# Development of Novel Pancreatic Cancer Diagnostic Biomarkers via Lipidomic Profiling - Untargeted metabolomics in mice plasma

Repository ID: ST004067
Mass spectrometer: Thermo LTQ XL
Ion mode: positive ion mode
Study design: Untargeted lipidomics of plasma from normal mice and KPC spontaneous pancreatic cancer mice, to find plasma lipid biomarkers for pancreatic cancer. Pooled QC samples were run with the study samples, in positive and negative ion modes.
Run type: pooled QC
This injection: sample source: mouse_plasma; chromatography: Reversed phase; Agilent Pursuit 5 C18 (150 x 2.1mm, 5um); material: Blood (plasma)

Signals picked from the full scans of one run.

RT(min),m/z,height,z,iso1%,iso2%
2.26,260.236,2.5e6,1,18,-
2.29,239.161,1.0e6,-,-,-
2.32,199.168,5.8e5,-,-,-
2.33,447.290,2.0e6,-,-,-
2.33,401.249,9.6e5,-,-,-
2.33,433.275,6.8e5,-,-,-
2.45,205.074,1.1e6,-,-,-
2.50,325.197,4.8e5,-,-,-
2.56,157.083,6.7e5,-,-,-
2.66,461.306,1.2e6,-,-,-
2.66,415.264,5.7e5,-,-,-
2.68,274.272,1.0e6,-,-,-
2.70,235.168,5.7e5,-,-,-
2.76,239.199,6.3e5,-,-,-
2.77,290.267,5.0e5,-,-,-
2.84,288.288,6.4e6,1,18,-
2.92,259.189,1.1e7,1,14,-
2.92,281.171,7.1e6,1,15,-
2.95,260.236,2.4e6,-,-,-
2.95,185.116,8.5e5,-,-,-
2.99,279.158,8.0e6,1,17,-
2.99,205.085,2.0e6,-,-,-
3.00,301.140,8.3e6,1,17,-
3.00,149.023,5.1e6,-,-,-
3.08,200.200,7.3e5,-,-,-
3.09,415.291,4.5e6,1,22,-
3.10,393.309,3.6e7,1,24,3
3.12,289.291,7.0e5,-,-,-
3.16,290.283,6.8e6,1,20,-
3.20,352.305,4.3e6,-,-,-
3.20,349.233,2.0e6,-,-,-
3.20,344.278,1.6e6,-,-,-
3.30,111.116,1.9e7,1,9,-
3.30,69.069,2.8e6,-,-,-
3.31,304.247,2.0e7,1,17,-
3.32,309.202,5.4e7,1,17,-
3.32,199.168,4.2e7,1,13,-
3.32,287.220,2.3e7,1,17,-
3.32,325.176,3.5e6,-,-,-
3.42,329.257,8.8e5,-,-,-
3.42,290.283,8.7e5,-,-,-
3.47,205.085,9.4e5,-,-,-
3.47,122.125,9.3e5,-,-,-
3.52,468.306,8.7e5,-,-,-
3.56,590.486,9.1e5,-,-,-
3.57,302.143,8.1e5,-,-,-
3.57,280.161,6.3e5,-,-,-
3.58,518.321,1.1e6,-,-,-
3.61,351.321,8.2e5,-,-,-
3.64,135.101,8.6e5,-,-,-
3.64,494.321,2.4e6,-,-,-
3.65,569.341,7.3e5,-,-,-
3.68,79.075,1.5e6,-,-,-
3.71,228.231,2.2e6,-,-,-
3.75,568.336,3.7e6,1,32,-
3.76,566.319,9.1e5,-,-,-
3.77,544.337,7.5e6,1,28,-
3.77,316.320,2.3e6,-,-,-
3.79,353.267,6.4e5,-,-,-
3.81,520.337,2.5e7,1,29,5
3.81,200.200,1.6e6,-,-,-
3.83,542.318,2.3e6,1,30,-
3.91,288.267,8.2e5,-,-,-
3.91,518.318,1.1e6,-,-,-
3.93,255.242,1.4e7,1,15,-
3.93,214.252,2.3e6,-,-,-
3.94,301.139,1.9e6,-,-,-
3.94,309.250,1.6e6,-,-,-
3.95,281.171,1.0e6,-,-,-
3.96,546.353,1.4e6,-,-,-
3.97,522.352,2.9e6,-,-,-
4.00,122.125,8.5e5,-,-,-
4.02,496.337,4.3e7,1,26,4
4.05,518.319,4.4e6,-,-,-
4.06,337.272,1.1e7,1,21,-
4.06,355.282,1.1e7,1,21,-
4.06,377.264,1.1e7,1,23,-
4.06,263.236,1.9e6,-,-,-
4.06,280.262,1.5e6,-,-,-
4.10,522.352,1.5e7,1,28,-
4.10,544.335,1.8e6,-,-,-
4.14,372.309,4.5e6,-,-,-
4.18,269.257,4.7e6,-,-,-
4.18,318.314,2.4e6,-,-,-
4.21,256.262,2.0e7,1,17,-
4.21,316.320,2.6e6,-,-,-
4.22,325.309,5.8e6,-,-,-
4.22,283.262,2.4e6,-,-,-
4.22,230.247,8.0e6,-,-,-
4.25,313.272,4.0e6,-,-,-
4.25,365.301,3.9e6,-,-,-
4.29,301.140,2.3e6,-,-,-
4.29,149.022,1.8e6,-,-,-
4.29,282.278,2.6e7,1,19,-
4.29,304.259,4.0e6,-,-,-
4.30,228.231,2.9e7,1,15,-
4.30,270.278,2.4e6,-,-,-
4.33,379.280,1.5e7,1,22,-
4.33,339.288,9.5e6,1,22,-
4.33,357.298,5.4e6,-,-,-
4.33,353.264,3.8e6,-,-,-
4.34,524.369,4.6e6,-,-,-
4.39,284.276,1.1e7,-,-,-
4.39,240.267,3.7e6,-,-,-
4.41,337.281,2.8e7,1,19,-
4.41,283.273,6.5e7,-,-,-
4.41,408.306,4.2e6,-,-,-
4.43,546.351,8.6e6,1,27,-
4.46,524.368,2.2e7,1,28,5
4.48,79.075,1.2e6,-,-,-
4.50,298.309,5.9e6,1,19,-
4.54,242.247,6.6e6,-,-,-
4.56,228.195,7.5e6,-,-,-
4.56,408.307,2.6e6,-,-,-
4.56,244.190,1.9e6,-,-,-
4.56,270.278,1.3e7,1,19,-
4.62,297.288,5.7e6,-,-,-
4.64,351.297,2.6e6,-,-,-
4.64,546.351,2.5e6,-,-,-
4.67,413.264,1.8e7,1,25,-
4.67,284.293,1.6e7,1,17,-
4.67,306.275,4.2e6,-,-,-
4.68,391.283,2.8e7,1,25,-
4.70,149.023,5.4e6,-,-,-
4.70,279.158,3.8e6,-,-,-
4.72,473.315,8.0e6,1,33,-
4.72,310.309,1.2e7,-,-,-
4.73,371.314,1.2e7,1,25,-
4.73,332.291,3.8e6,-,-,-
4.74,393.296,5.7e6,-,-,-
4.76,312.325,5.6e6,-,-,-
4.76,424.339,1.4e6,-,-,-
4.79,298.309,2.7e6,-,-,-
4.79,256.262,7.1e7,1,17,-
4.84,336.325,1.5e6,-,-,-
4.85,104.106,1.8e6,-,-,-
4.87,621.602,2.2e6,-,-,-
4.87,311.304,7.5e7,1,21,2
4.87,365.312,1.3e7,1,21,-
4.88,268.299,4.3e6,-,-,-
4.88,381.286,2.9e6,-,-,-
4.94,419.306,1.9e6,-,-,-
4.97,326.340,1.1e7,1,22,-
4.99,79.075,7.4e5,-,-,-
5.00,280.262,1.4e6,-,-,-
5.03,282.278,1.1e6,-,-,-
5.04,270.278,9.6e6,1,19,-
5.05,298.309,2.4e7,1,19,-
5.06,320.291,1.6e6,-,-,-
5.07,352.356,1.4e6,-,-,-
5.07,340.356,9.0e5,-,-,-
5.08,312.325,2.1e6,-,-,-
5.11,301.140,1.6e6,-,-,-
5.11,505.343,1.4e6,-,-,-
5.18,98.984,3.2e6,-,-,-
5.18,675.674,2.3e6,-,-,-
5.19,338.340,6.6e7,1,22,-
5.19,435.358,4.6e7,1,27,4
5.19,360.322,1.9e7,1,23,-
5.19,323.233,4.9e6,-,-,-
5.19,211.108,1.8e6,-,-,-
5.20,407.384,9.4e6,1,22,-
5.20,457.340,8.3e6,1,23,-
5.20,179.063,3.0e6,-,-,-
5.20,376.296,2.4e6,-,-,-
5.26,340.355,1.0e7,1,21,-
5.29,366.321,2.7e6,-,-,-
5.30,284.293,8.2e7,1,20,2
5.30,279.158,2.2e6,-,-,-
5.30,391.282,2.2e6,-,-,-
5.32,421.323,3.8e6,-,-,-
5.33,405.328,1.9e6,-,-,-
5.37,149.023,1.7e6,-,-,-
5.37,298.309,3.5e6,-,-,-
5.37,259.189,2.0e6,-,-,-
5.37,339.337,1.4e6,-,-,-
5.37,419.344,1.3e6,-,-,-
5.39,281.171,9.2e5,-,-,-
5.52,127.147,1.0e6,-,-,-
5.57,425.360,5.4e7,1,29,5
5.57,447.342,1.7e7,1,29,-
5.57,463.316,3.5e6,-,-,-
5.57,308.293,2.7e6,-,-,-
5.57,400.340,1.1e6,-,-,-
5.58,871.697,9.8e5,-,-,-
5.60,281.210,4.1e6,-,-,-
5.60,464.319,8.9e5,-,-,-
5.62,313.236,2.0e6,-,-,-
5.63,155.069,1.3e6,-,-,-
5.63,312.325,1.1e6,-,-,-
5.64,586.436,1.0e6,-,-,-
5.64,341.267,1.0e6,-,-,-
5.68,242.283,6.0e6,1,18,-
5.68,340.356,1.7e6,-,-,-
5.72,366.371,1.8e6,-,-,-
5.72,326.340,9.3e5,-,-,-
5.74,682.632,1.3e6,-,-,-
5.76,281.171,1.0e6,-,-,-
5.82,322.309,9.9e5,-,-,-
5.84,259.189,1.2e6,-,-,-
5.84,284.293,7.5e5,-,-,-
5.84,149.023,1.3e6,-,-,-
5.87,312.325,2.0e6,-,-,-
5.88,258.278,4.2e7,1,18,-
5.88,442.352,6.9e6,1,28,-
5.88,301.140,2.3e6,-,-,-
5.88,391.282,9.0e5,-,-,-
5.88,281.171,1.3e6,-,-,-
5.88,79.075,6.8e5,-,-,-
5.89,701.557,8.6e5,-,-,-
5.92,426.356,9.0e5,-,-,-
6.02,209.051,6.0e5,-,-,-
6.03,135.101,5.4e5,-,-,-
6.03,256.262,4.6e5,-,-,-
6.05,536.428,4.4e5,-,-,-
6.06,195.035,5.5e5,-,-,-
6.06,260.285,5.5e5,-,-,-
6.09,284.293,5.9e5,-,-,-
6.12,368.350,8.0e5,-,-,-
6.13,756.550,1.1e6,1,42,-
6.21,806.567,5.4e5,-,-,-
6.23,424.449,1.1e6,-,-,-
6.23,256.262,3.9e5,-,-,-
6.31,663.450,6.7e6,1,45,10
6.31,782.566,2.1e6,1,50,-
6.31,920.721,6.8e5,-,-,-
6.31,426.354,3.9e5,-,-,-
6.32,115.270,5.3e5,-,-,-
6.35,145.888,5.1e5,-,-,-
6.35,354.371,4.4e5,-,-,-
6.35,703.571,4.9e6,1,43,-
6.35,685.432,8.6e5,-,-,-
6.35,104.106,8.6e5,-,-,-
6.41,806.565,2.3e6,1,50,14
6.47,379.352,7.7e6,1,22,-
6.47,259.189,3.4e5,-,-,-
6.47,122.125,2.6e5,-,-,-
6.47,301.140,2.3e5,-,-,-
6.52,782.566,2.2e6,1,46,12
6.59,808.580,2.7e5,-,-,-
6.64,760.571,3.0e5,-,-,-
6.65,115.262,1.7e5,-,-,-
6.79,806.564,1.8e5,-,-,-
6.81,104.106,2.6e5,-,-,-
6.82,780.548,2.4e5,-,-,-
6.84,259.189,4.0e5,-,-,-
6.84,272.293,4.1e5,-,-,-
6.85,209.050,3.3e5,-,-,-
6.85,185.092,2.7e5,-,-,-
6.86,195.035,2.5e5,-,-,-
6.92,452.480,1.4e6,1,27,-
6.95,259.189,5.3e5,-,-,-
6.97,782.567,7.0e5,-,-,-
6.97,810.598,6.2e5,-,-,-
6.98,369.349,1.5e7,1,29,4
6.98,758.566,3.8e6,1,50,12
6.98,784.581,1.8e6,1,51,-
6.98,115.269,5.5e5,-,-,-
6.98,145.889,5.0e5,-,-,-
7.04,768.587,7.1e5,-,-,-
7.04,391.282,5.1e5,-,-,-
7.04,301.139,9.2e5,-,-,-
7.04,279.158,6.3e5,-,-,-
7.05,259.204,7.1e5,-,-,-
7.05,772.582,6.1e5,-,-,-
7.06,149.022,5.4e5,-,-,-
7.06,281.171,4.6e5,-,-,-
7.06,115.265,4.1e5,-,-,-
7.07,259.281,7.1e5,-,-,-
7.09,104.106,4.6e5,-,-,-
7.12,834.596,6.7e5,1,52,-
7.12,734.566,5.2e5,-,-,-
7.17,115.256,2.1e5,-,-,-
7.19,782.564,2.2e5,-,-,-
7.20,760.582,2.1e6,1,44,12
7.30,810.596,1.6e6,1,49,14
7.30,115.249,3.0e5,-,-,-
7.34,383.365,2.1e5,-,-,-
7.34,149.022,2.1e5,-,-,-
7.34,185.092,3.1e5,-,-,-
7.36,143.045,2.0e5,-,-,-
7.39,786.596,2.3e6,1,45,12
7.53,808.579,2.8e5,-,-,-
7.57,122.125,2.9e5,-,-,-
7.61,259.281,4.6e5,-,-,-
7.62,421.399,4.4e5,-,-,-
7.76,259.202,7.5e5,-,-,-
7.76,259.281,4.6e5,-,-,-
7.76,812.613,3.5e5,-,-,-
7.79,480.511,5.5e6,1,34,-
7.89,135.101,6.2e5,-,-,-
7.92,284.293,3.7e5,-,-,-
7.94,272.293,1.0e6,-,-,-
7.94,104.106,6.4e5,-,-,-
7.98,259.189,1.4e6,-,-,-
7.98,259.281,5.2e5,-,-,-
8.03,259.281,5.2e5,-,-,-
8.03,195.035,4.3e5,-,-,-
8.04,494.527,1.3e6,1,33,-
8.04,185.092,5.5e5,-,-,-
8.04,143.045,5.5e5,-,-,-
8.17,788.613,7.8e5,-,-,-
8.25,270.314,6.4e6,1,20,-
8.33,104.106,8.7e5,-,-,-
8.38,259.189,1.2e6,-,-,-
8.50,286.309,3.3e7,1,19,2
8.50,259.189,1.4e6,-,-,-
8.50,564.459,6.5e5,-,-,-
8.50,461.354,5.1e5,-,-,-
8.53,79.075,4.7e5,-,-,-
8.58,135.101,5.4e5,-,-,-
8.62,104.106,6.7e5,-,-,-
8.64,185.092,5.0e5,-,-,-
8.65,259.281,6.4e5,-,-,-
8.70,647.456,1.5e6,-,-,-
8.74,104.106,7.0e5,-,-,-
8.79,508.542,7.0e6,1,34,-
8.79,573.514,8.3e5,-,-,-
8.80,259.200,1.3e6,-,-,-
8.80,259.281,8.4e5,-,-,-
8.80,185.092,7.3e5,-,-,-
8.85,259.189,1.4e6,-,-,-
8.85,135.101,5.6e5,-,-,-
8.93,302.143,6.2e5,-,-,-
9.03,259.281,7.6e5,-,-,-
9.04,259.201,1.3e6,-,-,-
9.07,877.722,6.9e5,-,-,-
9.10,463.445,1.8e7,1,29,4
9.10,104.106,7.1e5,-,-,-
9.20,522.558,8.4e5,-,-,-
9.21,135.101,4.7e5,-,-,-
9.24,813.681,8.6e5,-,-,-
9.36,272.293,5.3e5,-,-,-
9.38,877.722,5.2e5,-,-,-
9.38,79.075,5.2e5,-,-,-
9.39,259.189,1.2e6,-,-,-
9.42,259.263,7.4e5,-,-,-
9.42,135.101,5.1e5,-,-,-
9.46,259.281,7.2e5,-,-,-
9.47,369.349,6.0e5,-,-,-
9.49,259.262,6.1e5,-,-,-
9.56,104.106,8.8e5,-,-,-
9.56,115.193,6.0e5,-,-,-
9.64,903.738,7.4e5,-,-,-
9.68,272.293,5.1e5,-,-,-
9.73,79.075,5.2e5,-,-,-
9.83,272.293,4.4e5,-,-,-
9.88,259.189,1.3e6,-,-,-
9.89,259.264,9.0e5,-,-,-
9.95,104.106,1.0e6,-,-,-
10.07,259.200,1.3e6,-,-,-
10.11,536.573,4.4e6,1,39,-
10.14,601.546,1.5e6,-,-,-
10.22,259.200,1.4e6,-,-,-
10.27,494.527,7.9e5,-,-,-
10.29,279.158,1.6e6,-,-,-
10.34,393.296,5.3e5,-,-,-
10.39,149.022,1.3e6,-,-,-
10.39,482.951,8.6e5,-,-,-
10.45,259.200,1.3e6,-,-,-
10.45,391.282,1.0e6,-,-,-
10.45,259.281,7.9e5,-,-,-
10.45,272.293,5.3e5,-,-,-
10.54,461.354,5.2e5,-,-,-
10.65,393.296,6.0e5,-,-,-
10.67,259.189,1.4e6,-,-,-
10.68,258.278,5.1e6,-,-,-
10.74,259.200,1.3e6,-,-,-
10.89,578.621,5.1e5,-,-,-
11.03,115.014,5.8e5,-,-,-
11.03,383.814,8.4e5,-,-,-
11.31,461.354,7.2e5,-,-,-
11.45,282.174,5.0e5,-,-,-
11.47,171.098,5.6e5,-,-,-
11.47,482.952,5.2e5,-,-,-
11.62,171.098,4.6e5,-,-,-
11.76,171.098,5.4e5,-,-,-
11.76,209.051,1.2e6,-,-,-
11.87,629.578,8.4e5,-,-,-
11.98,171.098,5.4e5,-,-,-
12.15,522.558,6.3e5,-,-,-
12.28,171.098,4.8e5,-,-,-
12.40,171.098,6.1e5,-,-,-
12.42,853.722,6.0e5,-,-,-
12.50,282.174,5.0e5,-,-,-
12.82,282.174,5.0e5,-,-,-
12.84,880.740,7.0e5,-,-,-
12.87,104.106,5.7e5,-,-,-
12.94,879.738,1.1e6,-,-,-
13.02,195.035,4.6e5,-,-,-
13.13,104.106,4.9e5,-,-,-
13.22,282.174,5.7e5,-,-,-
13.28,79.075,4.4e5,-,-,-
13.33,195.035,4.4e5,-,-,-
13.39,905.753,6.9e5,-,-,-
13.57,533.524,7.3e6,1,31,-
13.64,369.350,9.2e5,-,-,-
13.72,282.174,5.4e5,-,-,-
13.80,185.092,1.6e6,-,-,-
14.00,226.950,5.8e5,-,-,-
